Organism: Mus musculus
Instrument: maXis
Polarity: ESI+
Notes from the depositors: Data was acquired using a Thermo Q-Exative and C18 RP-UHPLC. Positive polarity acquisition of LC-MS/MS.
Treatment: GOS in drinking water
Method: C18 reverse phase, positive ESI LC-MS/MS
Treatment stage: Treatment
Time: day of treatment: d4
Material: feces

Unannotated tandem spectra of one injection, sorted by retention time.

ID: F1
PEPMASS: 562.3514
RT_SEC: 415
peak_mz | Relative
----- | -----
86.0967 | 4
131.0697 | 8
259.1381 | 5
332.8961 | 5
497.8115 | 5
526.3412 | 48
526.8400 | 29
527.3409 | 8
527.8461 | 5
562.3499 | 100
END

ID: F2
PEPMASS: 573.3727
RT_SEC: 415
peak_mz | Relative
----- | -----
131.0712 | 100
132.0719 | 17
189.1089 | 20
193.1147 | 19
328.1841 | 20
345.1984 | 20
385.2253 | 24
401.2335 | 20
435.2537 | 17
474.8233 | 16
END

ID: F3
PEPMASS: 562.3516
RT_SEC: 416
peak_mz | Relative
----- | -----
131.0692 | 4
160.0566 | 3
230.1152 | 3
347.1735 | 3
449.2639 | 3
526.3383 | 47
526.8386 | 30
527.3437 | 19
556.4939 | 3
562.3499 | 100
END

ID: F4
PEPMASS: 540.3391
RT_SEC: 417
peak_mz | Relative
----- | -----
131.0686 | 5
201.0953 | 4
252.1483 | 4
259.1399 | 6
300.7353 | 4
504.3261 | 75
504.8258 | 30
505.3261 | 17
520.2850 | 4
540.3375 | 100
END

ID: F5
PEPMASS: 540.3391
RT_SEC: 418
peak_mz | Relative
----- | -----
201.0957 | 6
230.1178 | 8
261.1091 | 4
301.1381 | 4
504.3270 | 36
504.8300 | 22
505.3253 | 5
511.3319 | 5
511.8292 | 4
540.3386 | 100
END

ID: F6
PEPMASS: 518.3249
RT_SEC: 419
peak_mz | Relative
----- | -----
180.0723 | 5
209.0724 | 5
301.1386 | 10
385.2373 | 6
482.3117 | 48
482.3694 | 5
482.8179 | 20
483.3183 | 8
483.8239 | 5
518.3234 | 100
END

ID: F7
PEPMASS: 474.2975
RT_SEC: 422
peak_mz | Relative
----- | -----
201.0942 | 6
297.0644 | 16
337.1102 | 7
355.1143 | 6
371.2342 | 6
438.2873 | 52
438.7901 | 30
439.2946 | 12
439.7846 | 6
474.2993 | 100
END

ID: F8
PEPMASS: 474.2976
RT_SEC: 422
peak_mz | Relative
----- | -----
189.0789 | 7
230.1156 | 13
253.0730 | 7
297.0624 | 7
438.2862 | 49
438.3463 | 8
438.7867 | 19
439.2844 | 9
439.7852 | 6
474.2962 | 100
END

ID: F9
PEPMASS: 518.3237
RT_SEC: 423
peak_mz | Relative
----- | -----
85.0229 | 4
108.0883 | 4
233.1695 | 4
317.1527 | 5
375.1982 | 5
482.3167 | 9
482.8174 | 4
483.3226 | 4
489.8183 | 8
518.3248 | 100
END

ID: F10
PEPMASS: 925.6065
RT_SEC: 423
peak_mz | Relative
----- | -----
189.1117 | 2
280.9827 | 1
301.1425 | 12
302.1415 | 4
320.1517 | 1
853.5812 | 4
854.5825 | 4
906.2112 | 1
923.0213 | 2
925.6074 | 100
END

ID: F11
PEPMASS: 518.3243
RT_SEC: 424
peak_mz | Relative
----- | -----
173.0881 | 3
209.0714 | 3
301.1344 | 3
317.1577 | 8
375.2045 | 10
392.2099 | 3
482.3065 | 6
489.3174 | 9
506.0684 | 4
518.3245 | 100
END

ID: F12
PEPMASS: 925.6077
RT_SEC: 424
peak_mz | Relative
----- | -----
297.1608 | 2
301.1401 | 19
302.1466 | 5
761.6729 | 2
853.5911 | 5
854.5873 | 2
855.5906 | 2
922.0162 | 3
923.0067 | 4
925.6063 | 100
END

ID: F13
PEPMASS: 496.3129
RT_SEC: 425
peak_mz | Relative
----- | -----
113.0641 | 7
117.0924 | 8
145.1065 | 11
149.0167 | 8
304.8970 | 7
359.8703 | 8
389.2534 | 7
460.2973 | 9
467.8050 | 8
496.3106 | 100
END

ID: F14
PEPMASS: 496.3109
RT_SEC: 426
peak_mz | Relative
----- | -----
93.0707 | 7
101.0741 | 8
261.2513 | 7
301.1469 | 8
321.9005 | 9
331.1782 | 10
339.2185 | 6
449.2654 | 7
459.8001 | 7
496.3091 | 100
END

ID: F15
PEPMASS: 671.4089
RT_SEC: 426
peak_mz | Relative
----- | -----
95.0140 | 8
109.0668 | 9
131.0698 | 10
583.2864 | 8
583.3906 | 100
583.8934 | 68
584.3942 | 40
584.9047 | 9
668.3987 | 11
671.4102 | 12
END

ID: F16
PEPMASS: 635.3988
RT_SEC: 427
peak_mz | Relative
----- | -----
131.0681 | 5
177.1075 | 4
291.2328 | 4
359.2025 | 4
570.3637 | 6
599.3875 | 35
599.8896 | 26
600.3908 | 13
601.3901 | 5
635.3970 | 100
END

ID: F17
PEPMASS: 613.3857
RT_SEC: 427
peak_mz | Relative
----- | -----
87.9831 | 4
96.0438 | 4
103.0736 | 5
131.0718 | 13
576.3696 | 4
577.3723 | 49
577.8754 | 36
578.3751 | 7
578.8726 | 8
613.3835 | 100
END

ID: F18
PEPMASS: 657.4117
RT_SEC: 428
peak_mz | Relative
----- | -----
91.0546 | 6
108.0850 | 6
309.2446 | 5
358.2319 | 6
621.3982 | 38
621.9019 | 23
622.3981 | 13
622.9033 | 10
655.3832 | 7
657.4108 | 100
END

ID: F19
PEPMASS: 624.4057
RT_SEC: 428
peak_mz | Relative
----- | -----
131.0713 | 10
331.9575 | 5
393.9747 | 5
413.9780 | 4
477.9908 | 8
540.0019 | 12
540.9977 | 4
558.0170 | 8
621.8677 | 6
622.0300 | 100
END

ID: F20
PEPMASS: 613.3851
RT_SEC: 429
peak_mz | Relative
----- | -----
103.0736 | 4
117.0907 | 6
259.1316 | 4
335.1249 | 4
577.3727 | 67
577.4330 | 5
577.8727 | 33
578.3743 | 13
579.3779 | 4
613.3859 | 100
END

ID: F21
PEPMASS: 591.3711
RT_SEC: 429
peak_mz | Relative
----- | -----
131.0692 | 7
230.1181 | 4
301.1394 | 7
313.2146 | 6
526.8394 | 4
555.3612 | 70
555.8596 | 46
556.3614 | 20
556.8675 | 9
591.3688 | 100
END

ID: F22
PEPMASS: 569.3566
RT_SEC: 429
peak_mz | Relative
----- | -----
115.0544 | 5
131.0723 | 8
177.1127 | 5
301.1441 | 11
397.3206 | 4
533.3483 | 57
533.8514 | 27
534.3560 | 6
534.8450 | 8
569.3565 | 100
END

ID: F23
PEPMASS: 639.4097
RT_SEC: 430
peak_mz | Relative
----- | -----
357.2302 | 6
517.4319 | 6
599.8933 | 11
600.3923 | 8
600.8844 | 7
635.8955 | 20
636.4030 | 22
636.8939 | 10
637.4001 | 8
639.4076 | 100
END

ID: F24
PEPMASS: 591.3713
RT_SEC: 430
peak_mz | Relative
----- | -----
131.0698 | 4
259.1388 | 4
313.2083 | 6
555.3589 | 64
555.8598 | 37
556.3651 | 18
556.8606 | 5
557.3680 | 5
562.3749 | 4
591.3704 | 100
END

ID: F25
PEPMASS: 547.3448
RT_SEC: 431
peak_mz | Relative
----- | -----
103.0772 | 4
165.0853 | 4
181.0815 | 4
185.0871 | 4
345.2359 | 5
443.2667 | 4
511.3362 | 40
511.8334 | 31
512.3318 | 8
547.3422 | 100
END

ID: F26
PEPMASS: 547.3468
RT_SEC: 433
peak_mz | Relative
----- | -----
103.0786 | 6
194.1060 | 8
269.1927 | 5
301.1385 | 5
345.2354 | 5
482.3092 | 7
511.3366 | 42
511.8351 | 28
512.3405 | 7
547.3439 | 100
END

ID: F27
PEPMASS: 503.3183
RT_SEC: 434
peak_mz | Relative
----- | -----
117.0881 | 8
175.0920 | 6
230.1130 | 9
447.2900 | 9
455.0679 | 6
467.3052 | 66
467.8079 | 48
468.3113 | 14
468.8257 | 6
503.3190 | 100
END

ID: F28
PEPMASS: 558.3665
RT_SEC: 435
peak_mz | Relative
----- | -----
103.0388 | 84
117.0933 | 76
131.0715 | 62
255.1608 | 74
301.1372 | 73
331.2154 | 68
361.1889 | 100
429.3034 | 84
535.3054 | 94
555.3356 | 90
END

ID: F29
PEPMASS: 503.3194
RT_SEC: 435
peak_mz | Relative
----- | -----
251.9562 | 4
322.8963 | 4
323.1857 | 4
331.2142 | 6
449.7317 | 5
467.3069 | 75
467.8071 | 32
468.3116 | 16
468.8122 | 11
503.3199 | 100
END

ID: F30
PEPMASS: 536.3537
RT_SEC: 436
peak_mz | Relative
----- | -----
103.0389 | 43
115.0726 | 46
117.0896 | 38
131.0666 | 44
375.2016 | 82
376.1986 | 42
433.2379 | 100
491.2762 | 98
533.3281 | 51
533.8302 | 49
END
